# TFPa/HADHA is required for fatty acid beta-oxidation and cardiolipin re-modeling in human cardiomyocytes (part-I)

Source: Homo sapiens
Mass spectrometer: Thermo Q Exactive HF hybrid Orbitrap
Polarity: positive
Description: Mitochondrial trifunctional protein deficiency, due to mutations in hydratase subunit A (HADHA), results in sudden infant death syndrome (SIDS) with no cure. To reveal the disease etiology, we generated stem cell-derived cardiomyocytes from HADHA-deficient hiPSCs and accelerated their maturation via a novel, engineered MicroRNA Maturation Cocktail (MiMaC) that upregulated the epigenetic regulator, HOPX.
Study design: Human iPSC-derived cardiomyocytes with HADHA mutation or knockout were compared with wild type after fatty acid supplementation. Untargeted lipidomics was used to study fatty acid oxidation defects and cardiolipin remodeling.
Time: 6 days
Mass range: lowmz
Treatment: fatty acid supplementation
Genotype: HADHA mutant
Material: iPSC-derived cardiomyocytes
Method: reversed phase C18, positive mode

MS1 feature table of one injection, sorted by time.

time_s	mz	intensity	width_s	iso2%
644	402.8239	5.4e4	7	-
645	214.0323	1.9e5	10	-
645	279.1358	1.5e5	8	-
645	751.5611	1.3e5	8	-
645	380.2937	7.8e4	4	-
645	972.8936	7.3e4	4	-
645	533.4422	6.6e4	7	-
645	410.8560	6.4e4	12	-
645	441.2974	5.9e4	11	-
646	214.1179	1.6e5	3	-
646	243.9415	1.4e5	5	-
646	122.0964	6.0e4	10	-
647	184.9858	5.7e4	7	-
647	130.0500	6.3e4	9	-
647	430.2433	6.2e4	4	-
647	374.7347	5.6e4	10	-
648	382.2855	1.4e5	5	-
648	159.0266	8.8e4	17	-
648	400.8269	5.6e4	5	-
648	157.1698	4.9e4	3	-
648	282.2794	4.7e4	3	-
648	213.2325	2.3e5	4	-
648	214.1456	2.0e5	4	-
648	419.3153	2.0e5	4	-
648	316.7763	5.9e4	10	-
648	158.1901	5.8e4	3	-
648	319.1127	4.6e4	3	-
649	692.4207	1.8e5	4	-
649	214.0636	1.6e5	4	-
649	128.9535	6.0e4	8	-
649	353.9859	5.6e4	8	-
649	342.1679	2.2e5	4	-
649	351.9886	1.2e5	5	-
649	201.0582	1.2e5	4	-
649	408.3106	6.6e4	5	-
649	420.8851	5.7e4	7	-
650	196.8651	2.2e5	2	-
650	138.1277	1.5e5	3	-
650	284.2774	1.0e5	4	-
650	279.0939	9.1e4	7	-
